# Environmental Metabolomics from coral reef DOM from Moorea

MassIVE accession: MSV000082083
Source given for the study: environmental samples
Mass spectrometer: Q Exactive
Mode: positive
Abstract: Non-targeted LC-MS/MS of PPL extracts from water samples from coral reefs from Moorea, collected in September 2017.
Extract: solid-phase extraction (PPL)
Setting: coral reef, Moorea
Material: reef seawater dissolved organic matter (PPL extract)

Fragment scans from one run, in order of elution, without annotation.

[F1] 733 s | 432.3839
#,M/Z,I(rel)
1,136.1122,999
2,119.0856,790
3,168.1384,482
4,93.0699,350
5,151.1119,340
6,91.0543,196
7,400.3579,76
8,138.1278,57
9,95.0855,49
10,110.0964,49
11,81.0701,42
12,107.0855,27
13,121.1011,27
14,109.1012,26
15,117.0699,24
16,282.2789,23
17,125.0962,23
18,109.0649,21
19,308.2953,20
20,133.1016,20
21,123.0804,17
22,79.0546,14

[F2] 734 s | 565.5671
#,M/Z,I(rel)
1,282.2791,999
2,310.3104,961
3,309.3264,318
4,281.2952,298
5,327.3371,233
6,299.3056,230
7,565.5656,150
8,547.5537,14

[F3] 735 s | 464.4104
#,M/Z,I(rel)
1,200.1647,999
2,168.1385,681
3,119.0857,132
4,136.1121,116
5,432.3830,81
6,81.0700,52
7,151.1120,49
8,91.0546,40
9,93.0703,31
10,123.1173,16
11,154.1233,16
12,133.1014,14
13,121.1015,12
14,107.0858,12
15,396.1886,11
16,109.1012,11

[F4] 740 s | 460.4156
#,M/Z,I(rel)
1,93.0700,999
2,133.1013,803
3,151.1119,701
4,168.1386,352
5,110.0967,180
6,310.3102,179
7,150.1279,161
8,98.0964,93
9,81.0702,85
10,91.0544,74
11,105.0699,69
12,404.2086,57
13,275.2731,53
14,109.1014,49
15,107.0856,49
16,95.0858,48
17,293.2837,47
18,97.1013,38
19,83.0857,23
20,135.1175,21
21,121.1011,20
22,125.0962,20

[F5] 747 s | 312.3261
#,M/Z,I(rel)
1,312.3263,999
2,107.9667,101
3,90.9770,98
4,271.3196,79
5,158.9644,69
6,88.0758,67
7,102.0914,57

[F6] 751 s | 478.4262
#,M/Z,I(rel)
1,214.1804,999
2,182.1542,779
3,446.4001,64
4,95.0856,35
5,81.0693,31
6,135.1167,25
7,147.1170,22
8,84.0802,20
9,428.3946,13
10,105.0692,12
11,98.0957,11
12,164.1435,11

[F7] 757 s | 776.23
#,M/Z,I(rel)
1,299.0615,999
2,355.0703,997
3,91.0574,847
4,285.0096,763
5,359.0289,656
6,225.0432,337
7,167.0556,321
8,223.0639,319
9,371.1017,260
10,429.0890,238
11,149.0450,132
12,268.9783,121
13,373.0810,107
14,281.0508,102
15,283.0303,78
16,303.0201,77
17,297.0823,75
18,342.9972,69
19,239.0952,67
20,415.0371,61
21,344.9768,60
22,227.0224,58

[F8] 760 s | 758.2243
#,M/Z,I(rel)
1,299.0616,999
2,359.0291,418
3,167.0556,370
4,91.0575,344
5,239.0951,263
6,225.0434,178
7,415.0375,152
8,344.9770,150
9,355.0707,138
10,149.0450,127
11,429.0891,123
12,281.0509,101
13,285.0098,99
14,221.0845,70
15,503.1088,63
16,283.0305,60
17,371.0662,48
18,342.9973,41
19,341.0170,38
20,427.0934,35
21,447.3485,34
22,418.9960,28

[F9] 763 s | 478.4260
#,M/Z,I(rel)
1,186.1490,999
2,154.1228,602
3,109.1013,91
4,446.3999,51
5,137.0963,39
6,119.0857,31
7,214.1808,28
8,95.0857,26
9,81.0701,22
10,111.1170,12
11,136.1125,11

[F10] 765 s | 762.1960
#,M/Z,I(rel)
1,91.0575,999
2,299.0615,636
3,301.0596,608
4,167.0557,432
5,355.0707,432
6,357.0682,351
7,300.0626,336
8,285.0096,332
9,359.0286,307
10,225.0428,302
11,361.0273,298
12,356.0713,209
13,287.0069,202
14,239.0957,170
15,360.0293,161
16,149.0451,154
17,223.0641,147
18,227.0407,129
19,286.0089,111
20,431.0872,110
21,418.9910,107
22,169.0527,102

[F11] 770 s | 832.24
#,M/Z,I(rel)
1,299.0616,999
2,355.0706,994
3,239.0955,700
4,91.0575,656
5,285.0097,521
6,167.0558,422
7,359.0300,330
8,225.0434,284
9,221.0850,209
10,344.9769,198
11,373.0818,155
12,149.0451,138
13,415.0363,115
14,418.9955,112
15,281.0512,100
16,227.0236,68
17,283.0321,64
18,429.0909,48
19,114.0734,29
20,447.3469,27
21,268.9785,22
22,266.9962,22

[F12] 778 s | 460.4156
#,M/Z,I(rel)
1,136.1123,999
2,119.0857,843
3,93.0700,415
4,168.1385,408
5,151.1119,365
6,91.0543,227
7,428.3905,85
8,95.0856,55
9,81.0702,47
10,138.1278,43
11,110.0965,39
12,125.0962,29
13,109.0648,29
14,117.0699,29
15,121.1010,26
16,109.1013,25
17,79.0543,24
18,108.0806,14
19,94.0655,13
20,310.3113,12
21,105.0699,11
22,107.0856,10

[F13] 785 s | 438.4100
#,M/Z,I(rel)
1,438.4102,999
2,371.1632,154
3,90.9768,117
4,158.9644,51
5,226.9532,16
6,98.9193,6

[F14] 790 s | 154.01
#,M/Z,I(rel)
1,84.9599,999
2,112.9668,928
3,90.0009,610
4,101.0113,431
5,130.9776,348
6,113.9637,276
7,89.0021,216
8,130.9890,198
9,99.0061,193
10,99.9871,190
11,102.9703,177
12,89.9625,163
13,113.0168,159
14,112.9786,151
15,89.9511,142
16,119.9578,133
17,117.9976,129
18,137.9678,109
19,90.9479,92
20,131.9746,88
21,141.9586,88
22,120.9809,87
